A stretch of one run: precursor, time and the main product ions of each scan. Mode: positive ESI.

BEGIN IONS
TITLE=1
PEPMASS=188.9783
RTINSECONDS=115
84.9670 100
88.0457 3
90.9530 7
91.0586 5
92.9714 3
93.0778 3
99.9705 4
102.9784 22
115.0631 6
118.0710 11
118.9482 5
120.9822 7
122.9743 3
125.9924 5
130.9376 3
130.9712 3
134.9419 5
140.9844 3
141.9606 4
142.0693 6
143.0534 3
143.0762 4
144.0259 4
146.0672 3
170.0600 3
170.9662 11
171.9583 4
188.9774 8
END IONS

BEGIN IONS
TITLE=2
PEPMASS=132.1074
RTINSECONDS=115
79.0044 5
84.9673 100
85.9721 5
86.1034 12
86.9685 5
94.9977 10
99.0038 4
102.9757 15
104.0033 12
104.9967 5
105.0749 3
105.9985 10
119.0227 5
120.9905 7
124.9793 12
125.9921 4
132.1112 4
END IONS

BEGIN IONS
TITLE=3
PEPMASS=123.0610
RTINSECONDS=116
78.0435 16
78.9953 9
80.0571 100
81.0613 13
81.0797 7
84.9671 8
85.0493 6
86.9987 7
88.0298 4
94.9985 14
96.0498 18
97.0141 15
99.0055 10
103.0585 7
104.0023 59
104.0420 10
104.9994 14
105.0777 7
106.0800 7
115.9587 3
120.9912 10
123.0624 39
END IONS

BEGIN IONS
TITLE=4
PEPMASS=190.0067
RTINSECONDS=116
79.0637 6
84.9658 100
86.9636 7
88.9413 11
91.0614 7
92.0657 9
97.9727 7
102.9778 32
106.0775 5
118.9453 7
131.9648 11
134.9482 21
134.9810 10
135.0150 6
135.9496 8
141.9986 8
145.0187 13
146.0686 8
146.9865 6
152.9586 20
153.0160 7
156.9736 6
160.9096 6
164.9762 6
166.9853 12
170.9675 14
174.0977 12
186.9332 7
END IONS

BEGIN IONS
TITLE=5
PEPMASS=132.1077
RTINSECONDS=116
75.0154 5
79.0047 17
84.9671 100
85.9737 6
85.9914 6
86.1077 4
86.9699 3
94.0244 6
97.0028 10
97.9677 4
99.0098 4
100.0327 7
102.9761 31
104.0027 16
105.0043 3
110.9769 3
113.0070 6
116.9365 4
120.9382 4
120.9866 8
END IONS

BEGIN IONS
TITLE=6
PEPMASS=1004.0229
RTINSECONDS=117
84.0889 100
84.9682 15
86.1029 16
86.9175 5
135.0121 8
265.9501 5
413.9092 5
460.9822 5
593.7385 5
669.6546 7
675.6991 5
677.9631 4
725.6229 3
753.8660 8
783.4667 7
789.9805 5
790.2586 7
801.1320 5
840.6237 5
860.2889 4
880.9868 5
882.9276 5
921.9786 3
943.9880 54
944.9666 10
945.0321 4
1001.9561 3
END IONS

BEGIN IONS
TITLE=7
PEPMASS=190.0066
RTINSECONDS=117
84.9661 100
86.9612 10
98.9775 7
102.9768 47
103.0551 5
119.0760 9
120.9834 8
121.9723 7
123.9719 8
125.9847 9
130.0218 9
130.9655 6
134.9511 8
138.9949 13
145.0211 9
146.9864 8
149.9441 5
150.0029 8
152.9539 12
155.0017 9
156.1089 5
168.9215 10
174.9794 8
176.9833 6
178.9256 11
186.9424 30
END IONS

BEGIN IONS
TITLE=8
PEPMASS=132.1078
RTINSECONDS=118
84.9673 100
85.9926 5
86.1026 12
87.1073 5
90.0016 2
90.9534 5
97.0124 6
102.9757 24
103.9989 9
105.8647 2
113.0094 6
114.0084 8
116.9837 6
117.0624 3
118.9996 3
122.0263 5
124.9781 12
END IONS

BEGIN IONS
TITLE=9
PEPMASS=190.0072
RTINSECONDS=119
84.9673 100
90.9479 9
93.0677 9
95.0522 10
98.9963 8
102.9755 37
103.9799 8
104.9752 7
105.0487 9
114.9779 6
119.0728 12
120.0273 7
120.9661 5
125.9912 7
130.0571 8
134.9458 15
138.9983 12
144.9844 9
146.0352 7
146.9874 9
152.9554 8
161.1024 9
162.0095 9
167.9315 7
168.9351 14
169.9312 7
169.9888 7
178.9099 7
END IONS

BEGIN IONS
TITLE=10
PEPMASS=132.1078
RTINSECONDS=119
84.9674 100
86.1027 12
86.9986 3
88.9988 4
94.9967 7
95.0560 4
97.0143 4
101.0188 6
101.9399 4
102.9766 6
104.0010 8
105.9606 2
106.9674 4
114.0332 4
115.9758 7
123.0077 4
124.9803 4
END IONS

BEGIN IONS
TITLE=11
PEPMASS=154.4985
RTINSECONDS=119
79.0039 6
80.9996 8
90.9535 12
95.0668 5
97.0037 19
97.9684 8
98.0550 7
99.0090 4
102.9516 6
104.0034 33
105.0066 17
107.9586 9
108.9624 8
114.9534 5
115.9782 8
118.0134 10
118.9291 8
123.0180 6
124.9766 18
133.9854 36
134.0408 8
134.9845 8
135.9467 17
136.9416 5
142.9554 7
142.9906 100
151.9958 7
152.9607 17
END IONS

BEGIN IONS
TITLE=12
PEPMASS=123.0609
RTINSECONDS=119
78.0413 25
79.0026 11
80.0581 69
81.0625 14
81.0781 15
84.9694 8
85.9803 20
95.0564 13
96.0538 11
97.0024 31
97.0159 34
97.9661 21
97.9996 10
99.0009 31
102.9639 18
104.0010 47
106.0280 33
106.9706 19
109.0583 18
113.0073 21
117.0084 22
118.8463 15
123.0598 100
END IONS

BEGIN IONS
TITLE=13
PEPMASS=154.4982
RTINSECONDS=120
78.9934 11
81.0018 7
83.0812 7
87.0000 5
90.9923 4
97.9633 10
104.0032 29
104.9095 7
104.9986 8
106.9663 9
113.0070 7
114.9750 4
115.9743 14
119.0545 7
124.9772 13
127.0049 7
133.9850 25
134.9461 20
134.9771 9
135.9484 4
136.9385 13
137.0367 10
138.9567 4
142.9898 100
146.9745 4
150.0144 5
151.9965 7
152.9570 8
END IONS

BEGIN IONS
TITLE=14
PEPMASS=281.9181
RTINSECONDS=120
83.0696 7
84.9679 7
91.0596 7
96.0736 8
115.9709 7
141.9854 7
142.9668 7
164.9888 7
168.9298 7
183.9204 8
195.1194 8
198.8799 8
203.9407 13
209.8578 7
216.0181 8
220.0642 8
227.8894 9
228.9345 8
237.8795 17
239.9349 8
243.9297 8
244.9351 10
245.9018 17
250.9336 9
261.9149 10
262.9512 8
263.9062 100
281.9213 31
END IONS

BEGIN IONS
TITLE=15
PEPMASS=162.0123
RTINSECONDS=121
76.9912 6
89.9456 4
93.0292 5
94.9952 5
95.0159 5
97.0038 11
98.9671 3
98.9995 6
102.9802 4
104.0023 23
105.9975 5
106.9699 8
114.9578 5
115.9708 5
116.9510 4
116.9861 8
124.9822 21
133.8558 4
133.9838 36
134.9805 5
142.9896 100
144.9843 5
145.9897 3
147.0077 3
151.0042 5
151.9971 7
152.9660 7
156.9770 7
END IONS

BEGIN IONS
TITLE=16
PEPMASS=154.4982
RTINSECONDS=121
81.0005 3
81.0758 3
83.0716 4
96.9818 3
97.0083 9
104.0002 3
105.0142 3
107.0226 3
113.0067 8
115.0137 3
118.0304 5
118.9477 3
124.9810 15
125.9911 4
126.0631 6
128.9872 4
133.9880 39
134.8880 3
134.9512 5
135.9490 4
136.9452 4
136.9791 3
141.0646 5
142.0702 4
142.9903 100
147.0140 4
151.9958 9
152.9554 15
END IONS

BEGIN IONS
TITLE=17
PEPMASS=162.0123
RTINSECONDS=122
84.9672 19
85.9941 9
94.9964 6
97.0009 13
97.0170 6
98.9781 7
104.0035 29
106.9945 7
108.0364 6
111.9843 5
114.0036 7
115.1414 5
115.9764 5
117.0151 7
123.0037 7
124.9794 22
126.9749 6
131.0573 7
133.0215 5
133.9853 92
134.9449 7
136.9533 5
138.0769 7
139.0562 5
142.9904 100
151.9952 5
152.9497 6
156.9884 6
END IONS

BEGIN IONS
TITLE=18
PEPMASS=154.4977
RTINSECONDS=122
78.9928 3
81.0080 3
81.9848 6
91.0592 4
94.9963 5
97.0016 4
99.0076 4
104.0033 13
108.9989 4
116.9943 4
118.9701 5
118.9916 3
120.9589 4
124.9795 8
125.9825 5
125.9989 9
128.0251 6
133.9863 38
134.1412 4
134.9469 5
135.0005 9
136.9348 5
142.9907 100
151.9950 3
152.9566 14
END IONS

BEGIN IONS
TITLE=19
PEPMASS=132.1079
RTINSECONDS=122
84.9671 100
86.1031 10
89.9604 4
90.9542 11
94.9979 3
96.9968 7
99.0085 3
102.9760 6
104.0041 6
106.9673 13
116.9722 5
120.9827 6
124.9791 4
END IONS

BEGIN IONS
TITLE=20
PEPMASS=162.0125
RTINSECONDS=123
84.9678 6
88.0214 6
93.0170 7
95.0257 6
97.0189 7
102.9782 13
104.0035 36
106.9618 7
111.9659 5
115.0105 11
116.9734 5
124.9784 18
125.0066 6
132.0156 8
133.0736 6
133.9853 69
134.0572 6
134.1225 5
134.9451 4
134.9618 5
135.9453 4
141.0302 5
142.9907 100
143.0910 5
146.9633 8
146.9997 4
152.9573 6
155.9909 6
END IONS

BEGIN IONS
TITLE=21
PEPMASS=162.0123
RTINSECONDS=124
74.9618 6
74.9828 4
78.9916 5
79.9906 4
84.9663 35
94.9906 6
95.9966 6
99.9691 6
100.9486 7
102.9799 6
104.0015 25
106.9763 9
110.9836 7
112.9938 5
116.9724 4
118.9507 5
120.0029 6
120.0366 5
123.0119 8
124.9783 14
133.9868 60
134.9478 13
135.0189 5
142.9905 100
143.9842 7
151.0208 5
151.9990 8
156.9510 5
END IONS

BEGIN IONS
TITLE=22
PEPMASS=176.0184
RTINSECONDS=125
79.0037 22
84.9663 100
91.0608 13
95.0149 13
97.0134 49
102.9761 27
107.0000 33
114.9385 11
116.9780 13
120.9617 12
125.0109 10
128.9895 14
130.0696 12
134.9456 15
135.0280 14
138.9682 39
139.9695 14
140.9623 22
142.9897 24
148.0781 11
149.0146 16
152.9590 19
156.9667 96
157.9767 16
158.9783 16
170.9674 13
172.9737 14
173.9683 14
END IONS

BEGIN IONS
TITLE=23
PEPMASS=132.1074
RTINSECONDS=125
78.9928 2
82.9864 3
84.0238 4
84.9669 100
86.1029 21
87.0620 2
90.9396 4
94.9987 6
97.0110 3
99.9364 3
102.9779 12
104.0010 4
104.9158 3
106.9686 3
120.9716 4
120.9874 5
122.0129 3
123.0169 3
124.9765 11
125.0117 2
126.9817 5
END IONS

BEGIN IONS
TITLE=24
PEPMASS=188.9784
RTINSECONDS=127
84.9669 100
89.9389 6
90.9548 5
91.0609 6
97.9760 6
100.9782 8
102.9775 10
115.0599 9
116.9365 6
117.0638 8
118.0696 7
118.9497 7
118.9819 4
120.9876 19
121.9720 6
125.0119 7
131.9677 7
140.9548 6
148.0437 7
148.9605 7
149.9880 7
152.9611 27
157.9620 9
158.9808 12
168.9358 7
170.9640 5
176.9860 17
END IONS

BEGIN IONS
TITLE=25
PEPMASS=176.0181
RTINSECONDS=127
79.0076 27
79.0583 16
84.9668 92
88.9597 50
90.9543 16
97.0104 19
100.9969 15
112.9987 15
116.9372 24
116.9704 19
120.9306 15
120.9571 23
122.0251 13
125.0060 25
134.9488 40
135.0020 15
135.9849 19
138.9597 99
139.9523 15
142.9832 19
150.9793 16
154.9852 15
156.9675 100
158.9709 50
164.0022 16
170.9695 29
172.9205 16
172.9738 13
END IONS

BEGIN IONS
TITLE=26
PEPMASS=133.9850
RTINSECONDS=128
74.9818 5
78.9934 5
79.0042 7
84.9687 4
85.9924 4
86.9625 2
87.0004 6
87.1078 5
88.0011 3
96.9928 2
97.0139 13
97.9636 9
104.0021 14
104.9130 6
106.9681 9
115.0150 8
115.1175 5
115.9805 5
116.9387 16
118.9354 3
118.9662 3
120.0145 5
124.9795 22
133.9864 100
END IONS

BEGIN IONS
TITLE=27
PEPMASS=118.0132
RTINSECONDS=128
78.9882 6
85.9955 4
94.9968 26
97.0007 30
104.0036 100
108.9850 4
115.0045 6
116.0098 5
END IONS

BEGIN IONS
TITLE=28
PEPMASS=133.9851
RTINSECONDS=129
77.0479 5
79.0043 5
79.9904 5
84.9677 6
85.9943 7
91.0613 7
97.0116 23
97.9671 6
98.0049 15
99.0189 6
99.9399 5
104.0020 25
106.9706 12
106.9989 9
115.9734 18
116.9397 10
116.9710 6
118.9617 6
124.0256 7
124.9383 7
124.9816 50
125.0046 5
133.9863 100
END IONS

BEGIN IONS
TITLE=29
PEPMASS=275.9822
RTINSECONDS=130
74.9449 6
84.9668 12
115.0587 4
134.9491 4
136.0630 3
150.9770 4
152.9594 5
180.9465 4
190.9730 3
192.9210 5
196.9221 5
198.9360 4
198.9741 6
199.9710 4
200.9276 6
204.9376 4
213.9218 3
216.9446 24
219.9405 3
234.9543 100
236.9554 5
238.8802 6
238.9185 5
252.9466 8
253.0655 5
253.9592 7
264.9132 9
269.9243 7
END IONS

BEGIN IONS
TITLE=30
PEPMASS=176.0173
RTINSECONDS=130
77.0050 13
79.0086 10
84.9658 100
88.9616 20
88.9986 9
91.9567 12
95.0162 17
102.0600 11
102.9741 30
106.9976 12
108.9620 10
115.0400 10
120.9639 13
125.0087 16
127.0051 10
129.0263 18
130.1021 13
131.9817 9
135.0009 14
138.9593 37
143.9893 28
148.0042 20
156.9774 56
157.8984 15
157.9903 14
158.9724 15
170.9636 25
171.0189 17
END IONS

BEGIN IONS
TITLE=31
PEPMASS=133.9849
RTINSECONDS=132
91.0574 13
94.9071 11
94.9990 10
95.0198 12
97.0141 11
98.9983 10
104.0029 27
115.9734 24
116.9379 11
124.9860 17
133.9869 100
END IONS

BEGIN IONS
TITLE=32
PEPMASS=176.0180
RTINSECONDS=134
79.0042 18
79.0875 17
84.9651 29
88.9536 25
88.9995 18
97.0009 15
97.0115 25
106.9666 18
106.9945 45
110.0122 14
115.0134 41
116.0689 22
116.9863 15
130.0137 16
130.0931 8
133.9816 12
135.9807 17
136.1013 16
138.9538 30
144.9915 30
152.9572 39
156.9705 100
158.0045 16
158.9670 17
164.9854 21
170.9676 18
END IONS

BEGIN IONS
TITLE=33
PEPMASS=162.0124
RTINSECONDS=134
78.9915 6
84.9689 7
90.9574 8
91.9511 5
94.9629 7
97.0037 26
98.0095 12
104.0079 14
105.0752 6
114.9731 5
119.8352 11
124.9804 9
127.9482 9
133.9866 54
134.0629 6
134.0804 6
134.1338 4
134.1664 9
134.9487 11
134.9827 8
142.9909 100
143.9924 14
152.0003 11
153.9608 5
END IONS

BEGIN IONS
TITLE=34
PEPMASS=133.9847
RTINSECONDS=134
86.9619 3
88.9999 5
90.9607 4
92.9986 5
97.0183 4
103.9994 4
106.9683 2
106.9997 3
115.0232 4
115.9735 8
116.9370 13
116.9849 3
124.9798 27
125.0103 4
125.9813 5
133.9846 100
END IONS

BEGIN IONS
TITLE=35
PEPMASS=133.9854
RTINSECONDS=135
75.9400 9
81.9851 16
87.0040 8
87.0354 7
88.9620 5
92.9568 5
93.0783 5
94.9990 21
95.0515 8
97.0149 23
98.9578 4
104.0029 32
106.9674 9
115.9785 29
116.9362 10
117.9777 8
124.9808 42
125.0090 8
125.1528 11
133.9853 100
END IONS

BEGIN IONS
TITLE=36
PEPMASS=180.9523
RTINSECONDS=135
74.9627 13
84.9671 100
90.9552 26
95.9801 10
97.9762 38
100.9466 9
102.9772 27
110.9758 13
111.9737 9
113.9695 42
116.9401 16
120.9878 22
129.9813 12
130.0921 9
131.0065 21
134.9401 10
134.9599 12
135.9433 8
141.9862 9
142.9938 12
149.9875 8
152.9565 26
154.9619 13
157.0101 10
158.9721 12
159.9646 9
170.9648 30
180.9520 7
END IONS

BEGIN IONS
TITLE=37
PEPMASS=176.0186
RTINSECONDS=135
78.9913 20
80.9833 16
84.9704 44
88.9340 9
88.9525 16
88.9908 13
97.0012 39
97.0153 61
100.9512 16
120.9570 17
125.0097 25
130.0312 13
131.0092 15
138.9659 20
138.9943 18
146.9749 13
152.9575 30
156.9671 100
157.0458 10
157.9648 12
158.0081 16
158.9746 44
166.9639 19
168.9691 14
169.0274 23
170.9687 56
173.9898 22
END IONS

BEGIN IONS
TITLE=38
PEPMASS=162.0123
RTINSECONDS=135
78.8920 10
84.9684 4
91.0605 6
94.9982 5
97.0028 10
99.0088 4
102.9800 5
104.0031 17
114.9495 6
115.9743 16
116.9779 4
118.9463 9
124.9825 23
125.9793 7
128.9937 4
132.9658 5
133.9865 100
134.9398 9
134.9877 6
142.8347 4
142.9904 89
143.8470 4
152.9595 14
END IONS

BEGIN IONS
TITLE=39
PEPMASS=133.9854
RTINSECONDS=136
76.9885 4
77.0218 4
78.9892 5
88.9618 2
95.0573 4
96.9999 7
97.0161 14
98.9872 4
104.0030 22
104.9073 2
105.0046 14
106.9722 4
108.9653 4
115.0091 13
115.9749 21
116.9392 15
124.9796 26
125.9777 5
133.9859 100
END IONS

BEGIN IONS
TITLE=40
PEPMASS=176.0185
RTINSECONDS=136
79.0038 8
84.9445 4
84.9663 32
88.9571 6
95.0566 6
97.0036 7
97.0166 5
98.9621 5
99.0083 8
102.9783 4
104.9762 6
106.0116 5
106.8928 5
107.0031 4
107.9840 8
117.0162 5
120.9895 5
122.9244 8
134.9489 18
135.0004 5
135.9545 7
138.9613 15
140.9571 11
152.9579 13
156.9678 100
158.9698 10
166.9635 4
170.9671 5
END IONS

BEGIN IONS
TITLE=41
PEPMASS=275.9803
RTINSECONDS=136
81.0783 3
84.9670 14
85.9728 3
102.9813 4
113.9697 3
152.9581 5
174.9851 3
185.9260 3
188.9355 6
188.9746 9
198.9330 4
199.9098 3
199.9347 4
203.9407 7
204.9435 4
213.9237 3
216.9469 12
232.9266 3
234.9570 100
235.9513 8
236.9525 5
247.0152 3
248.9068 4
252.9653 21
260.9148 3
266.9558 5
268.9034 3
275.9810 3
END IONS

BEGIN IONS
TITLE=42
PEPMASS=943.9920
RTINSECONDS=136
156.9534 4
627.7383 8
656.7274 6
674.6796 7
698.1015 7
712.6959 5
713.3846 6
720.6276 4
728.7559 7
755.5964 5
799.6424 6
811.5880 6
831.5995 4
943.9949 100
END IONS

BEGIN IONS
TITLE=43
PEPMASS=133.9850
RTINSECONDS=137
78.9914 4
85.9925 2
88.9608 2
88.9993 2
89.9484 2
90.9553 4
94.9989 5
97.0153 8
98.8608 1
99.9623 3
101.0436 3
104.0024 25
105.0067 2
106.9686 5
106.9914 3
115.9748 10
116.9378 12
123.0163 2
124.9797 13
125.0290 4
125.9780 3
129.9839 2
133.9851 100
END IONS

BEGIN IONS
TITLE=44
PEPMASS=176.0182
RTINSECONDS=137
78.9963 23
79.0023 31
84.9664 84
88.9577 25
89.0032 18
95.0056 18
97.0058 29
99.0142 16
100.9958 12
106.9980 49
115.0022 15
119.0043 15
124.9781 18
125.0088 18
125.9957 16
131.0099 14
131.9793 16
132.9432 21
134.9852 14
138.9624 46
139.9561 12
142.9939 14
144.0043 15
156.9660 100
157.9689 14
158.9716 19
159.9694 14
164.9857 25
END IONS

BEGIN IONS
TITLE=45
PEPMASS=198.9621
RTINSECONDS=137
78.9565 3
84.9668 25
85.9524 4
85.9677 5
89.9115 5
102.9773 7
107.9492 4
124.1163 4
126.1326 4
133.9870 4
134.9488 20
135.9496 7
138.9571 7
140.1447 4
140.9457 4
148.9775 7
149.9654 4
152.9556 9
156.9672 10
158.9777 7
170.9714 13
171.9865 5
174.9771 100
175.9763 8
176.9853 35
180.1031 4
188.9751 8
192.9899 15
END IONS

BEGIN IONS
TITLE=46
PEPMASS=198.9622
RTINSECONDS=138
74.9607 7
80.0668 8
84.9672 53
104.0048 9
116.0373 11
116.9357 13
126.1333 7
131.9803 11
134.9517 8
138.9456 7
138.9688 14
140.1462 11
152.9560 13
153.9294 9
153.9648 10
156.9678 38
157.9631 7
158.9602 8
166.9608 9
169.9292 8
170.9651 9
174.9785 100
176.9864 35
188.9764 16
192.9898 16
193.9857 8
194.9975 18
198.9617 18
END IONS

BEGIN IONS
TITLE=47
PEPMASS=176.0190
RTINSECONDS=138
84.9667 100
88.9579 20
92.9564 13
95.0007 15
97.0147 19
101.0963 13
102.9798 19
104.9950 10
106.9965 11
108.9650 16
112.9856 13
114.9777 22
115.0111 12
115.0430 13
125.0018 12
130.0703 12
135.9832 16
138.9606 32
141.9878 10
142.9932 11
145.9848 10
146.9946 13
154.0138 10
156.9688 39
157.9653 15
158.9712 16
163.9598 14
176.0204 10
END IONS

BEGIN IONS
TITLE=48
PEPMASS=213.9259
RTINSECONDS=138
84.9663 100
93.0764 9
102.9773 38
104.9668 12
112.0936 10
116.9584 11
116.9743 10
120.9884 23
125.9881 23
133.9872 29
135.9815 8
142.9896 97
143.9854 16
151.9950 9
158.9950 10
160.9978 9
163.9683 8
168.9256 19
168.9788 9
170.9671 14
171.9451 8
174.9882 12
183.0224 13
186.9364 13
186.9861 9
201.9283 21
202.9865 9
203.9339 11
END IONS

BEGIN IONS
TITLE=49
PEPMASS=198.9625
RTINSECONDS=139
84.0785 9
84.9672 48
88.9932 12
90.9557 13
97.0162 15
100.9486 9
110.0774 9
112.0829 11
120.9607 13
131.9692 13
134.9498 18
136.9402 9
137.0341 10
138.9608 12
152.9576 17
153.1628 11
156.9642 33
163.0020 11
166.1658 10
174.9792 100
176.9835 53
180.9492 15
188.9781 15
191.0099 11
192.9893 39
193.9874 11
194.9975 23
198.9622 18
END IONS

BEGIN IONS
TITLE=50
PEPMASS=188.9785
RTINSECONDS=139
84.9666 100
93.0091 7
97.0009 7
102.9752 21
116.9626 6
118.0687 3
119.9762 7
125.9914 12
132.9503 10
133.9816 9
134.9477 14
137.9517 6
141.9688 5
162.9853 5
170.9734 4
174.9799 6
185.0266 8
186.9476 11
188.9765 10
END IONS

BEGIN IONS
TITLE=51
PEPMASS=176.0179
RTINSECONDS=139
79.0040 27
84.9673 100
89.9418 10
97.0033 44
106.9958 27
108.9666 20
113.9721 26
116.9400 11
116.9918 14
119.0080 18
120.0311 10
120.9831 22
134.9464 20
135.9504 24
138.9562 53
140.0002 11
141.9662 16
142.9867 18
144.0084 12
144.9748 13
146.9692 18
150.0188 12
152.9975 20
156.9721 53
157.9672 13
158.9734 41
170.9734 25
172.9718 15
END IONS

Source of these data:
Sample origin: Mus musculus
MS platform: impact
Study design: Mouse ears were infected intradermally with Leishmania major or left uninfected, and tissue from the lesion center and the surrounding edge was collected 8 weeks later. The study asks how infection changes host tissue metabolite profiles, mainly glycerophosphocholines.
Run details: time: 8 weeks post-infection; material: ear tissue, lesion-adjacent edge or matched edge; treatment: Leishmania major infection; extract: organic (dichloromethane:methanol 3:1)
Title: Leishmania major ear infection Apr 2017
Keywords: cutaneous leishmaniasis, ear
Repository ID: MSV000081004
